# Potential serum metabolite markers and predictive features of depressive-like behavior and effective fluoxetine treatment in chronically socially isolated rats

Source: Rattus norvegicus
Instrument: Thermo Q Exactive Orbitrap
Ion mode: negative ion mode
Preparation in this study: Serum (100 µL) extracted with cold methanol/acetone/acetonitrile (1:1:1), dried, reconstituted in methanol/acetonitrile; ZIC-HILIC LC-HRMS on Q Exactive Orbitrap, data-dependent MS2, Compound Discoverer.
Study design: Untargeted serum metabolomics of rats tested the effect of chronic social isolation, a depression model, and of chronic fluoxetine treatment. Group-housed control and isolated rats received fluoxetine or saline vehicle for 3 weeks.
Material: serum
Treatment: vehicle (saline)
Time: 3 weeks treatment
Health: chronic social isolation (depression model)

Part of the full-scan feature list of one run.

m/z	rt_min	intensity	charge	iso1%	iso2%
142.0520	12.06	2.1e4	-	-	-
201.0387	12.12	3.1e5	-	-	-
61.9882	12.12	2.2e5	-	-	-
71.0139	12.12	2.0e5	-	-	-
166.0352	12.12	1.1e5	-	-	-
96.0099	12.12	6.5e4	-	-	-
151.0410	12.12	2.5e4	-	-	-
240.0104	12.17	3.9e5	-	-	-
216.0492	12.17	3.4e5	1	6	-
89.0220	12.17	3.2e5	-	-	-
272.0862	12.17	2.7e5	-	-	-
86.0001	12.17	2.2e5	-	-	-
267.0209	12.17	1.5e5	-	-	-
299.0969	12.17	1.1e5	-	-	-
216.0240	12.17	8.2e4	-	-	-
201.0887	12.17	7.8e4	-	-	-
243.0598	12.17	7.4e4	-	-	-
175.0256	12.17	2.5e4	-	-	-
166.0154	12.17	2.0e4	-	-	-
127.0413	12.17	1.9e4	-	-	-
284.0984	12.22	3.2e5	-	-	-
133.0154	12.22	2.3e5	-	-	-
149.0464	12.22	2.3e5	-	-	-
72.0092	12.22	2.2e5	-	-	-
235.0671	12.22	2.0e5	-	-	-
105.0334	12.22	1.9e5	-	-	-
199.9698	12.22	1.9e5	-	-	-
71.0139	12.22	1.6e5	-	-	-
132.0444	12.22	1.5e5	-	-	-
147.0309	12.22	1.4e5	-	-	-
176.0305	12.22	1.4e5	-	-	-
196.0549	12.22	1.2e5	1	17	-
161.9949	12.22	9.6e4	-	-	-
256.0915	12.22	9.1e4	-	-	-
95.0258	12.22	8.3e4	-	-	-
262.0541	12.22	7.0e4	-	-	-
130.0521	12.22	6.3e4	-	-	-
171.0783	12.22	5.8e4	-	-	-
163.0258	12.22	4.5e4	-	-	-
111.0214	12.22	4.2e4	-	-	-
250.0932	12.22	3.8e4	-	-	-
275.0862	12.22	3.7e4	-	-	-
163.9920	12.22	2.5e4	-	-	-
141.0205	12.22	2.2e4	-	-	-
123.0627	12.22	2.1e4	-	-	-
89.0412	12.22	2.0e4	-	-	-
160.0624	12.22	1.9e4	-	-	-
191.0569	12.22	1.9e4	-	-	-
181.0727	12.22	1.7e4	-	-	-
189.0136	12.28	3.1e5	-	-	-
203.9604	12.28	1.4e5	-	-	-
259.0544	12.28	6.4e4	-	-	-
138.0318	12.28	4.2e4	-	-	-
125.0256	12.28	2.0e4	-	-	-
117.9300	12.28	1.7e4	-	-	-
166.0518	12.28	1.1e4	-	-	-
165.0566	12.28	1.1e4	-	-	-
200.0183	12.34	1.7e5	-	-	-
88.0411	12.34	1.1e5	-	-	-
221.9999	12.34	9.9e4	-	-	-
247.0935	12.34	8.6e4	-	-	-
219.0990	12.34	6.9e4	-	-	-
89.0353	12.34	5.6e4	-	-	-
176.0208	12.34	4.1e4	-	-	-
115.0049	12.34	3.6e4	-	-	-
205.0285	12.34	2.8e4	-	-	-
119.0182	12.34	2.2e4	-	-	-
154.0136	12.34	2.0e4	-	-	-
357.9743	12.39	1.7e4	-	-	-
269.0876	12.45	2.1e5	-	-	-
71.0139	12.45	1.5e5	-	-	-
140.9873	12.45	6.1e4	-	-	-
308.0985	12.45	3.4e4	-	-	-
292.9866	12.45	3.1e4	-	-	-
251.0772	12.45	3.1e4	-	-	-
384.9352	12.45	2.8e4	-	-	-
378.2414	12.45	2.0e4	-	-	-
257.0756	12.45	1.8e4	-	-	-
115.9221	12.45	1.1e4	-	-	-
126.9063	12.45	1.1e4	-	-	-
326.9033	12.45	9.5e3	-	-	-
201.0387	12.50	4.0e5	1	8	-
162.0782	12.50	2.7e5	-	-	-
128.9608	12.50	1.3e5	-	-	-
129.9769	12.50	9.6e4	-	-	-
360.9741	12.50	2.7e4	-	-	-
230.0648	12.50	2.1e4	-	-	-
267.0721	12.50	2.0e4	-	-	-
148.9810	12.50	1.4e4	-	-	-
145.0881	12.50	1.3e4	-	-	-
112.0166	12.50	1.3e4	-	-	-
277.0539	12.50	1.1e4	-	-	-
180.8794	12.50	1.1e4	-	-	-
172.9864	12.50	1.0e4	-	-	-
160.0227	12.50	1.0e4	-	-	-
324.0935	12.50	9.5e3	-	-	-
174.0027	12.56	3.7e5	1	4	-
227.1041	12.56	1.6e5	1	11	-
155.8752	12.56	1.3e5	-	-	-
146.9671	12.56	1.2e5	-	-	-
136.8643	12.56	9.0e4	-	-	-
307.1146	12.56	7.5e4	-	-	-
157.8730	12.56	5.4e4	-	-	-
172.9586	12.56	4.9e4	-	-	-
247.0434	12.56	3.9e4	-	-	-
540.3303	12.56	3.1e4	-	-	-
307.0645	12.56	2.5e4	-	-	-
204.0485	12.56	1.3e4	-	-	-
197.9638	12.56	1.3e4	-	-	-
153.0316	12.56	1.2e4	-	-	-
199.0230	12.56	1.1e4	-	-	-
240.9468	12.56	8.9e3	-	-	-
337.0126	12.56	7.6e3	-	-	-
89.0022	12.61	6.8e4	-	-	-
400.1115	12.61	5.4e4	-	-	-
281.1075	12.61	3.2e4	-	-	-
300.1928	12.61	2.8e4	-	-	-
270.0911	12.61	2.1e4	-	-	-
172.0988	12.61	1.1e4	-	-	-
185.0573	12.67	2.4e5	-	-	-
128.0366	12.67	2.3e5	-	-	-
225.0497	12.67	1.3e5	-	-	-
141.0680	12.67	5.0e4	-	-	-
231.9318	12.72	5.4e5	-	-	-
129.0570	12.72	3.0e5	-	-	-
133.0154	12.72	3.0e5	-	-	-
235.9263	12.72	2.0e5	-	-	-
320.0184	12.72	1.3e5	-	-	-
114.0572	12.72	9.3e4	-	-	-
187.9425	12.72	7.5e4	-	-	-
361.0220	12.72	5.9e4	-	-	-
232.9314	12.72	5.2e4	-	-	-
129.0206	12.72	4.6e4	-	-	-
150.9989	12.72	4.2e4	-	-	-
229.9525	12.72	3.9e4	-	-	-
93.0100	12.72	3.4e4	-	-	-
258.0499	12.72	3.4e4	-	-	-
88.0046	12.72	2.9e4	-	-	-
148.9198	12.72	2.3e4	-	-	-
102.0206	12.72	2.2e4	-	-	-
99.0461	12.72	2.2e4	-	-	-
194.1041	12.72	1.6e4	-	-	-
173.0827	12.72	1.5e4	-	-	-
233.1548	12.72	1.5e4	-	-	-
210.0705	12.72	1.5e4	-	-	-
123.0101	12.72	1.3e4	-	-	-
132.0759	12.72	1.2e4	-	-	-
154.0157	12.72	1.1e4	-	-	-
178.0447	12.72	1.0e4	-	-	-
118.0604	12.72	9.9e3	-	-	-
101.0254	12.78	5.1e5	-	-	-
175.0867	12.78	3.0e5	-	-	-
147.0310	12.78	2.5e5	-	-	-
132.0808	12.78	2.4e5	-	-	-
237.0842	12.78	2.2e5	-	-	-
157.0627	12.78	2.0e5	-	-	-
175.0732	12.78	2.0e5	-	-	-
220.0942	12.78	1.7e5	-	-	-
210.0655	12.78	1.4e5	-	-	-
221.0126	12.78	1.1e5	-	-	-
439.1533	12.78	1.1e5	-	-	-
89.0028	12.78	9.6e4	-	-	-
632.2044	12.78	8.4e4	-	-	-
310.0633	12.78	8.1e4	-	-	-
264.1199	12.78	7.9e4	-	-	-
259.0657	12.78	7.2e4	-	-	-
187.0425	12.78	5.7e4	-	-	-
286.1019	12.78	5.6e4	-	-	-
232.0471	12.78	5.4e4	-	-	-
243.9680	12.78	4.8e4	-	-	-
138.0319	12.78	3.4e4	-	-	-
159.0673	12.78	3.2e4	-	-	-
144.0313	12.78	3.2e4	-	-	-
148.9921	12.78	3.2e4	-	-	-
143.0724	12.78	3.0e4	-	-	-
152.0032	12.78	2.9e4	-	-	-
171.9479	12.78	2.7e4	-	-	-
286.1768	12.78	2.0e4	-	-	-
234.0442	12.78	2.0e4	-	-	-
802.5612	12.78	2.0e4	-	-	-
77.0156	12.78	1.7e4	-	-	-
564.3306	12.78	1.4e4	-	-	-
99.9267	12.78	1.3e4	-	-	-
127.0044	12.78	1.3e4	-	-	-
209.0558	12.78	1.1e4	-	-	-
108.0468	12.78	9.4e3	-	-	-
286.0601	12.83	1.4e5	1	11	-
378.0507	12.83	2.9e4	-	-	-
171.0421	12.83	1.6e4	-	-	-
186.0463	12.83	9.9e3	-	-	-
118.9053	12.89	1.1e5	-	-	-
277.0540	12.89	1.0e4	-	-	-
101.0254	12.94	5.0e5	-	-	-
75.0089	12.94	4.2e5	-	-	-
86.0002	12.94	2.3e5	-	-	-
269.0877	12.94	1.9e5	-	-	-
89.0475	12.94	7.5e4	-	-	-
138.0320	12.94	4.1e4	-	-	-
91.0030	12.94	4.0e4	-	-	-
155.0473	12.94	2.8e4	-	-	-
218.9637	12.94	2.6e4	-	-	-
633.2079	12.94	2.5e4	-	-	-
140.0364	12.94	2.5e4	-	-	-
280.0284	12.94	2.5e4	-	-	-
387.1147	12.94	1.6e4	-	-	-
833.3768	12.94	1.1e4	-	-	-
121.0722	12.94	8.7e3	-	-	-
80.9172	12.94	8.6e3	-	-	-
268.0860	13.00	9.6e4	-	-	-
178.0729	13.00	3.9e4	-	-	-
266.0883	13.00	1.8e4	-	-	-
160.0625	13.00	9.5e3	-	-	-
91.0293	13.05	2.8e5	-	-	-
401.2152	13.05	2.2e5	1	19	-
128.0366	13.05	1.5e5	-	-	-
282.0359	13.05	1.4e5	-	-	-
296.0863	13.05	9.1e4	-	-	-
303.1310	13.05	8.0e4	-	-	-
549.1668	13.05	6.0e4	-	-	-
262.9894	13.05	3.7e4	-	-	-
220.0079	13.05	3.7e4	-	-	-
185.0130	13.05	3.4e4	-	-	-
350.0236	13.05	2.9e4	-	-	-
364.0740	13.05	2.2e4	-	-	-
423.1975	13.05	1.6e4	-	-	-
250.0183	13.05	1.6e4	-	-	-
306.9993	13.05	9.5e3	-	-	-
157.0376	13.05	6.8e3	-	-	-
233.0781	13.11	1.7e5	-	-	-
89.0464	13.11	3.9e4	-	-	-
216.0993	13.11	2.9e4	-	-	-
255.0599	13.11	2.4e4	-	-	-
205.0835	13.11	1.7e4	-	-	-
187.0088	13.11	1.6e4	-	-	-
312.1301	13.11	9.7e3	-	-	-
173.0939	13.11	9.3e3	-	-	-
201.0524	13.11	7.0e3	-	-	-
174.0028	13.16	3.8e5	-	-	-
131.0474	13.16	7.9e4	-	-	-
235.9263	13.16	7.8e4	-	-	-
146.9842	13.16	4.8e4	-	-	-
119.9482	13.16	3.7e4	-	-	-
292.9865	13.16	3.3e4	-	-	-
135.9721	13.16	3.1e4	-	-	-
236.0779	13.16	2.2e4	-	-	-
309.1302	13.16	1.9e4	-	-	-
326.9032	13.16	1.7e4	-	-	-
337.0129	13.16	1.3e4	-	-	-
94.9257	13.16	1.2e4	-	-	-
269.0255	13.16	1.1e4	-	-	-
394.8903	13.16	1.1e4	-	-	-
384.9353	13.16	1.0e4	-	-	-
164.8919	13.16	1.0e4	-	-	-
157.0879	13.16	8.9e3	-	-	-
165.0566	13.16	8.5e3	-	-	-
207.9318	13.16	7.0e3	-	-	-
264.9344	13.16	6.9e3	-	-	-
215.0334	13.22	4.2e4	-	-	-
189.0526	13.22	2.3e4	-	-	-
160.8979	13.22	2.0e4	-	-	-
121.9453	13.22	1.3e4	-	-	-
265.1041	13.22	1.2e4	-	-	-
268.1037	13.22	9.5e3	-	-	-
154.9972	13.22	8.7e3	-	-	-
132.0678	13.22	8.5e3	-	-	-
171.9873	13.22	8.1e3	-	-	-
215.0104	13.22	8.0e3	-	-	-
362.8752	13.27	2.2e4	-	-	-
228.0631	13.27	2.1e4	-	-	-
296.0077	13.27	9.2e3	-	-	-
314.0188	13.33	4.3e4	-	-	-
126.9063	13.33	1.1e4	-	-	-
77.0155	13.33	9.6e3	-	-	-
229.9373	13.33	9.0e3	-	-	-
260.9163	13.33	8.0e3	-	-	-
129.0570	13.39	2.9e5	-	-	-
275.0319	13.39	1.1e5	-	-	-
239.0346	13.39	1.0e5	-	-	-
164.0727	13.39	2.0e4	-	-	-
360.9739	13.39	2.0e4	-	-	-
217.0302	13.39	1.5e4	-	-	-
136.0527	13.39	1.0e4	-	-	-
232.9253	13.39	7.1e3	-	-	-
122.8996	13.39	7.1e3	-	-	-
696.3271	13.44	9.1e4	2	88	-
89.0031	13.44	7.9e4	-	-	-
241.1308	13.44	4.3e4	-	-	-
260.0887	13.44	2.9e4	-	-	-
286.1771	13.44	2.1e4	-	-	-
170.8718	13.44	1.4e4	-	-	-
238.9320	13.44	1.1e4	-	-	-
172.8687	13.44	9.7e3	-	-	-
580.2786	13.50	2.2e5	2	62	-
89.0159	13.50	3.9e4	-	-	-
666.3218	13.50	3.4e4	2	50	-
242.0521	13.50	3.2e4	-	-	-
112.9836	13.50	1.9e4	-	-	-
211.9141	13.50	1.9e4	-	-	-
324.9239	13.50	1.4e4	-	-	-
77.0155	13.50	1.4e4	-	-	-
68.9960	13.50	1.1e4	-	-	-
127.0045	13.50	1.1e4	-	-	-
191.0107	13.50	7.8e3	-	-	-
156.0063	13.50	7.7e3	-	-	-
88.9581	13.50	7.5e3	-	-	-
334.8795	13.50	7.0e3	-	-	-
208.9351	13.50	7.0e3	-	-	-
392.9108	13.50	6.7e3	-	-	-
61.9882	13.55	4.6e5	-	-	-
630.8026	13.55	4.5e5	2	67	-
134.8662	13.55	4.0e5	-	-	-
146.9671	13.55	2.7e5	-	-	-
648.1994	13.55	6.0e4	-	-	-
188.9870	13.55	5.8e4	-	-	-
197.9639	13.55	1.7e4	-	-	-
109.0307	13.55	1.1e4	-	-	-
256.9367	13.55	1.1e4	-	-	-
142.9829	13.55	1.0e4	-	-	-
299.9189	13.55	9.3e3	-	-	-
129.9374	13.55	8.3e3	-	-	-
89.0338	13.61	4.8e4	-	-	-
162.8401	13.61	3.0e4	-	-	-
307.1146	13.61	2.9e4	-	-	-
92.9286	13.61	2.0e4	-	-	-
110.9866	13.61	2.0e4	-	-	-
217.0833	13.61	8.7e3	-	-	-
136.9110	13.61	7.4e3	-	-	-
126.9371	13.66	3.1e5	-	-	-
775.3615	13.66	2.2e5	2	88	-
89.0468	13.66	6.4e4	-	-	-
118.0061	13.66	1.4e4	-	-	-
244.0939	13.66	1.4e4	-	-	-
187.8619	13.66	9.9e3	-	-	-
123.0213	13.66	7.4e3	-	-	-
258.0386	13.72	8.9e4	-	-	-
89.0345	13.72	6.1e4	-	-	-
160.8430	13.72	3.2e4	-	-	-
154.9486	13.72	1.0e4	-	-	-
164.8369	13.72	9.0e3	-	-	-
61.9882	13.77	4.7e5	-	-	-
161.0578	13.77	6.4e4	-	-	-
202.0839	13.77	3.7e4	-	-	-
175.0062	13.77	1.3e4	-	-	-
77.0151	13.77	9.1e3	-	-	-
63.9925	13.77	8.1e3	-	-	-
265.1476	13.77	8.0e3	-	-	-
333.0592	13.83	1.2e5	-	-	-
266.0881	13.83	1.0e4	-	-	-
182.9220	13.83	9.6e3	-	-	-
110.0010	13.83	8.9e3	-	-	-
75.0090	13.89	4.3e5	-	-	-
165.0315	13.89	8.8e3	-	-	-
370.0881	13.94	3.5e5	1	9	-
129.0570	13.94	3.2e5	-	-	-
346.1271	13.94	3.0e5	1	10	-
292.0723	13.94	8.8e4	-	-	-
89.0473	13.94	8.5e4	-	-	-
627.1916	13.94	7.7e4	-	-	-
816.3073	13.94	7.4e4	-	-	-
168.0439	13.94	7.1e4	-	-	-
319.0911	13.94	6.1e4	-	-	-
448.0311	13.94	6.1e4	-	-	-
75.5269	13.94	5.9e4	-	-	-
356.0986	13.94	4.7e4	-	-	-
152.9969	13.94	4.5e4	-	-	-
186.9235	13.94	4.3e4	-	-	-
402.0256	13.94	4.0e4	-	-	-
171.0073	13.94	3.4e4	-	-	-
294.0690	13.94	3.1e4	-	-	-
188.9216	13.94	2.3e4	-	-	-
425.9635	13.94	2.0e4	-	-	-
98.9078	13.94	1.9e4	-	-	-
121.0056	13.94	1.7e4	-	-	-
386.0626	13.94	1.4e4	-	-	-
94.0054	13.94	1.4e4	-	-	-
360.0596	13.94	1.3e4	-	-	-
671.2177	13.94	1.3e4	-	-	-
277.0537	13.94	1.1e4	-	-	-
166.0518	13.94	1.0e4	-	-	-
157.0879	13.94	1.0e4	-	-	-
122.0342	13.94	9.4e3	-	-	-
162.0206	13.94	9.2e3	-	-	-
129.9608	13.94	9.1e3	-	-	-
236.1057	13.94	9.1e3	-	-	-
139.0161	13.94	8.6e3	-	-	-
201.1140	13.94	7.5e3	-	-	-
197.0559	13.94	7.3e3	-	-	-
201.0387	14.00	4.9e5	1	6	1
146.9397	14.00	3.8e5	-	-	-
78.9582	14.00	4.4e4	-	-	-
163.9092	14.00	4.1e4	-	-	-
438.0752	14.00	3.1e4	-	-	-
165.9069	14.00	2.6e4	-	-	-
695.1787	14.00	1.4e4	-	-	-
112.0055	14.00	9.8e3	-	-	-
541.3332	14.00	9.6e3	-	-	-
68.0142	14.00	9.3e3	-	-	-
190.9201	14.00	7.8e3	-	-	-
146.0258	14.00	7.8e3	-	-	-
75.0090	14.05	3.8e5	-	-	-
